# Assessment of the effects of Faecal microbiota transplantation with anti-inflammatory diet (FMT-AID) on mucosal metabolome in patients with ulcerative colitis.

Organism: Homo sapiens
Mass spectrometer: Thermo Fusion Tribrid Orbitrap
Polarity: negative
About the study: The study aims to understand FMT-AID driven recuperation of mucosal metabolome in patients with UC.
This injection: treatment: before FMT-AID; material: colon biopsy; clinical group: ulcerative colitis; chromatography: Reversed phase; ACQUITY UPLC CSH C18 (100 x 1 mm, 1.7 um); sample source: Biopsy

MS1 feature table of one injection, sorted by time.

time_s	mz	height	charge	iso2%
567	329.1977	2.0e4	-	-
569	227.0483	1.2e5	-	-
569	132.9425	1.0e5	-	-
569	504.2032	9.0e4	1	-
569	105.0626	8.5e4	-	-
569	241.1447	6.4e4	-	-
569	105.0638	4.7e4	-	-
569	148.9389	2.5e4	-	-
569	307.1553	2.3e4	-	-
569	310.9321	1.5e4	-	-
571	672.4070	2.3e5	1	-
571	686.4227	2.0e5	1	-
571	311.1863	1.8e5	-	-
571	191.1078	1.2e5	-	-
571	464.2773	6.8e4	-	-
571	374.2319	6.7e4	-	-
571	700.4385	6.0e4	1	-
571	640.4019	3.6e4	-	-
571	130.9466	3.6e4	-	-
571	509.3004	3.3e4	-	-
571	812.4954	3.2e4	-	-
571	130.9472	3.0e4	-	-
571	397.2211	2.8e4	-	-
571	116.9304	2.8e4	-	-
571	825.5535	2.7e4	-	-
571	459.2627	2.6e4	-	-
571	100.9351	1.9e4	-	-
571	704.4915	1.8e4	-	-
573	207.1392	1.6e5	-	-
573	459.2036	1.1e5	-	-
573	215.1654	7.0e4	-	-
573	315.1819	6.4e4	-	-
573	211.1341	4.5e4	-	-
573	331.1920	3.0e4	-	-
573	163.0765	2.7e4	-	-
574	343.0731	1.9e5	1	-
574	506.3262	1.0e5	1	-
574	257.0769	8.8e4	-	-
574	684.4250	5.9e4	-	-
574	173.4690	3.8e4	-	-
574	155.0018	1.5e4	-	-
574	595.2904	1.4e4	-	-
576	636.3513	2.5e5	1	-
576	210.0774	2.1e5	-	-
576	558.3349	2.1e5	1	30
576	195.1392	1.4e5	-	-
576	377.1592	1.3e5	-	-
576	393.1022	9.9e4	-	-
576	355.1771	5.5e4	-	-
576	254.1767	5.5e4	-	-
576	585.3540	5.4e4	-	-
576	508.3422	4.8e4	-	-
576	654.3098	4.7e4	-	-
576	337.1666	4.4e4	-	-
576	209.1550	4.1e4	-	-
576	287.1872	3.6e4	-	-
576	626.3224	2.2e4	-	-
576	299.1868	2.0e4	-	-
578	401.1956	1.4e5	-	-
578	233.1187	1.1e5	-	-
578	325.2026	7.3e4	-	-
578	518.2878	6.4e4	1	-
578	464.3156	6.2e4	1	-
578	433.1335	3.9e4	-	-
578	568.3900	3.8e4	-	-
578	355.2499	3.8e4	-	-
578	704.3388	3.5e4	-	-
578	534.3579	3.2e4	-	-
578	456.1622	3.0e4	-	-
578	365.2112	2.6e4	-	-
578	568.3868	2.0e4	-	-
578	827.5668	1.9e4	-	-
580	702.4874	9.0e4	1	-
580	244.1381	7.2e4	-	-
580	463.2092	4.0e4	-	-
580	329.1975	3.0e4	-	-
580	546.2832	1.6e4	-	-
581	331.2497	2.3e5	-	-
581	447.2379	2.2e5	-	-
581	283.2439	2.2e5	1	-
581	431.2220	1.7e5	-	-
581	399.2036	1.7e5	-	-
581	427.1596	1.3e5	1	-
581	361.2394	1.2e5	-	-
581	135.0312	1.1e5	-	-
581	343.2288	1.0e5	-	-
581	415.2270	9.8e4	-	-
581	442.2459	9.1e4	-	-
581	452.3161	7.3e4	1	-
581	393.2296	5.5e4	-	-
581	363.2108	5.2e4	-	-
581	327.2455	3.2e4	-	-
581	279.1606	2.5e4	-	-
581	307.1924	1.9e4	-	-
581	83.0631	1.6e4	-	-
581	597.3065	1.3e4	-	-
583	263.1659	2.6e5	-	-
583	270.2082	2.5e5	-	-
583	128.0354	2.0e5	-	-
583	255.1608	1.7e5	-	-
583	224.0932	1.1e5	-	-
583	717.4398	6.6e4	1	-
583	397.1879	6.0e4	-	-
583	357.2656	4.5e4	-	-
583	411.2764	4.4e4	-	-
583	564.2727	3.1e4	-	-
583	295.1560	3.1e4	-	-
583	259.1920	3.0e4	-	-
583	326.2348	2.4e4	-	-
583	165.0558	2.2e4	-	-
585	381.2659	1.9e5	-	-
585	480.3307	1.5e5	-	-
585	321.0634	6.0e4	-	-
585	229.1813	5.5e4	-	-
585	235.1345	5.0e4	-	-
585	247.1709	3.0e4	-	-
585	321.2076	2.2e4	-	-
587	480.2950	1.2e5	1	-
587	480.2832	5.8e4	-	-
587	375.2189	3.5e4	-	-
587	129.0194	2.4e4	-	-
589	213.1500	2.5e5	-	-
589	303.2220	2.0e5	-	-
589	215.1656	1.5e5	-	-
589	249.1502	1.3e5	-	-
589	120.0775	5.2e4	-	-
589	435.2663	4.3e4	-	-
589	391.2263	4.0e4	-	-
589	543.3077	2.9e4	-	-
589	183.1392	2.3e4	-	-
589	578.2417	2.2e4	-	-
589	225.1501	1.8e4	-	-
589	120.3282	1.7e4	-	-
591	480.3326	2.0e5	-	-
591	359.2236	1.2e5	1	-
591	678.4875	8.1e4	1	-
591	616.2864	7.1e4	1	-
591	631.4755	6.3e4	1	-
591	94.1590	6.0e4	-	-
591	237.1501	5.7e4	-	-
591	792.4886	4.7e4	1	-
591	565.2888	4.3e4	-	-
591	120.0789	3.5e4	-	-
591	480.3491	3.1e4	-	-
591	183.0301	1.9e4	-	-
591	634.2448	1.8e4	-	-
591	273.1717	1.8e4	-	-
591	142.0510	1.4e4	-	-
592	304.2313	2.1e5	-	-
592	339.2102	1.7e5	1	34
592	267.1243	1.6e5	-	-
592	311.1859	1.4e5	-	-
592	348.2189	1.3e5	-	-
592	522.1927	1.1e5	-	-
592	349.2393	1.1e5	1	-
592	690.3979	1.0e5	1	-
592	538.2700	9.0e4	1	46
592	304.2258	8.7e4	-	-
592	75.8082	7.5e4	-	-
592	259.2437	7.5e4	-	-
592	422.1335	7.5e4	-	-
592	490.1682	6.0e4	-	-
592	806.5346	5.9e4	-	-
592	778.4728	5.3e4	1	-
592	399.2218	4.9e4	-	-
592	75.8089	4.8e4	-	-
592	432.1619	4.7e4	-	-
592	401.1646	4.6e4	-	-
592	76.0587	2.4e4	-	-
592	315.2177	2.2e4	-	-
592	277.1455	1.9e4	-	-
592	313.2021	1.8e4	-	-
592	123.0088	1.8e4	-	-
592	145.0506	1.7e4	-	-
592	113.0244	1.5e4	-	-
594	319.2286	2.3e5	1	-
594	315.1969	8.7e4	-	-
594	629.4571	7.9e4	1	-
594	351.1820	7.0e4	-	-
594	173.4677	6.9e4	-	-
594	389.0694	4.0e4	-	-
594	697.4446	2.9e4	-	-
594	417.2144	2.7e4	-	-
594	269.1762	2.7e4	-	-
594	706.3931	2.5e4	-	-
594	367.2133	2.0e4	-	-
594	478.2951	2.0e4	-	-
594	245.1761	1.9e4	-	-
596	439.1358	2.2e5	-	-
596	439.2090	2.1e5	1	-
596	313.0791	1.7e5	-	-
596	707.3999	9.9e4	-	-
596	429.1066	7.2e4	-	-
596	343.2286	6.4e4	-	-
596	403.2113	6.4e4	-	-
596	146.0459	6.0e4	-	-
596	303.2500	5.9e4	-	-
596	448.1570	3.9e4	-	-
596	317.2124	3.8e4	-	-
596	453.1608	3.3e4	-	-
